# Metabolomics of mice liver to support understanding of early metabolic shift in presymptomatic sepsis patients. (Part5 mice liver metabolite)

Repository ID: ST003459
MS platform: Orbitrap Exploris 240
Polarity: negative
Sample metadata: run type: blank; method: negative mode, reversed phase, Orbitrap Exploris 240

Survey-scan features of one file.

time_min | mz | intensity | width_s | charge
8.33 | 515.823 | 4.4e4 | 4 | -
8.33 | 350.858 | 2.5e4 | 5 | -
8.33 | 186.853 | 2.5e4 | 5 | -
8.34 | 544.819 | 4.4e4 | 61 | -
8.34 | 176.949 | 3.7e4 | 11 | -
8.34 | 384.874 | 3.3e4 | 7 | -
8.34 | 202.929 | 3.3e4 | 21 | -
8.34 | 209.929 | 2.3e4 | 5 | -
8.35 | 102.934 | 9.7e4 | 24 | -
8.35 | 210.867 | 6.5e4 | 14 | -
8.35 | 207.976 | 6.4e4 | 57 | -
8.35 | 519.778 | 3.8e4 | 29 | -
8.35 | 221.842 | 3.5e4 | 31 | -
8.35 | 372.901 | 3.5e4 | 8 | -
8.35 | 141.936 | 3.2e4 | 5 | -
8.35 | 582.881 | 3.0e4 | 10 | -
8.35 | 728.811 | 2.4e4 | 7 | -
8.36 | 219.951 | 7.6e4 | 5 | -
8.36 | 514.893 | 5.3e4 | 74 | -
8.36 | 294.954 | 4.9e4 | 77 | -
8.36 | 266.896 | 3.6e4 | 5 | -
8.36 | 173.876 | 3.6e4 | 20 | -
8.36 | 232.840 | 3.0e4 | 9 | -
8.36 | 494.815 | 2.8e4 | 14 | -
8.36 | 147.935 | 2.7e4 | 20 | -
8.36 | 237.959 | 2.5e4 | 5 | -
8.38 | 209.923 | 7.4e4 | 15 | -
8.38 | 89.941 | 3.4e4 | 28 | -
8.38 | 157.863 | 3.3e4 | 17 | -
8.38 | 327.906 | 3.2e4 | 11 | -
8.38 | 464.879 | 3.1e4 | 6 | -
8.38 | 598.779 | 2.9e4 | 6 | -
8.38 | 260.902 | 2.6e4 | 9 | -
8.39 | 242.887 | 1.0e5 | 40 | -
8.39 | 259.872 | 3.2e4 | 7 | -
8.39 | 414.851 | 2.9e4 | 9 | -
8.39 | 538.826 | 2.7e4 | 7 | -
8.39 | 437.814 | 2.4e4 | 4 | -
8.40 | 213.873 | 9.6e4 | 58 | -
8.40 | 165.933 | 5.4e4 | 44 | -
8.40 | 330.899 | 3.4e4 | 10 | -
8.41 | 524.849 | 1.0e5 | 64 | -
8.41 | 437.221 | 5.4e4 | 3 | -
8.41 | 604.792 | 5.3e4 | 34 | -
8.41 | 754.739 | 4.9e4 | 86 | -
8.41 | 136.984 | 3.8e4 | 10 | -
8.41 | 149.004 | 3.5e4 | 25 | -
8.41 | 204.897 | 2.9e4 | 9 | -
8.41 | 284.878 | 2.9e4 | 22 | -
8.42 | 286.051 | 7.9e4 | 3 | -
8.42 | 598.854 | 4.7e4 | 69 | -
8.42 | 161.894 | 4.5e4 | 61 | -
8.42 | 156.895 | 3.4e4 | 7 | -
8.42 | 365.884 | 3.2e4 | 32 | -
8.42 | 221.940 | 3.0e4 | 6 | -
8.42 | 128.871 | 2.7e4 | 18 | -
8.43 | 358.841 | 4.4e4 | 79 | -
8.43 | 624.707 | 3.2e4 | 11 | -
8.43 | 355.849 | 3.0e4 | 4 | -
8.43 | 388.890 | 2.7e4 | 4 | -
8.43 | 539.825 | 2.5e4 | 9 | -
8.44 | 310.931 | 9.3e4 | 64 | -
8.44 | 393.894 | 4.6e4 | 55 | -
8.44 | 507.876 | 4.1e4 | 77 | -
8.44 | 325.906 | 4.0e4 | 76 | -
8.44 | 105.017 | 2.8e4 | 9 | -
8.44 | 275.879 | 2.6e4 | 7 | -
8.45 | 206.855 | 5.0e4 | 62 | -
8.45 | 324.881 | 4.9e4 | 74 | -
8.45 | 496.790 | 3.9e4 | 46 | -
8.45 | 617.767 | 3.7e4 | 16 | -
8.45 | 308.864 | 3.7e4 | 7 | -
8.46 | 299.234 | 8.1e4 | 3 | -
8.46 | 586.818 | 4.9e4 | 57 | -
8.46 | 309.857 | 4.2e4 | 56 | -
8.46 | 288.936 | 3.7e4 | 30 | -
8.46 | 147.939 | 3.2e4 | 7 | -
8.46 | 152.978 | 3.0e4 | 10 | -
8.46 | 197.808 | 2.9e4 | 17 | -
8.46 | 167.924 | 2.7e4 | 20 | -
8.46 | 602.765 | 2.4e4 | 11 | -
8.46 | 129.933 | 2.3e4 | 7 | -
8.47 | 219.950 | 8.5e4 | 14 | -
8.47 | 257.919 | 3.7e4 | 69 | -
8.47 | 458.001 | 3.6e4 | 3 | -
8.47 | 186.934 | 3.5e4 | 31 | -
8.47 | 321.872 | 3.2e4 | 7 | -
8.49 | 269.877 | 8.8e4 | 9 | -
8.49 | 387.286 | 7.8e4 | 3 | -
8.49 | 235.827 | 5.4e4 | 15 | -
8.49 | 178.911 | 4.9e4 | 28 | -
8.49 | 410.812 | 4.4e4 | 63 | -
8.49 | 146.884 | 3.7e4 | 28 | -
8.49 | 203.074 | 3.5e4 | 9 | -
8.49 | 550.800 | 3.1e4 | 26 | -
8.49 | 657.717 | 3.0e4 | 8 | -
8.49 | 455.787 | 2.8e4 | 12 | -
8.49 | 306.908 | 2.6e4 | 5 | -
8.49 | 130.940 | 2.6e4 | 13 | -
8.49 | 418.846 | 2.6e4 | 5 | -
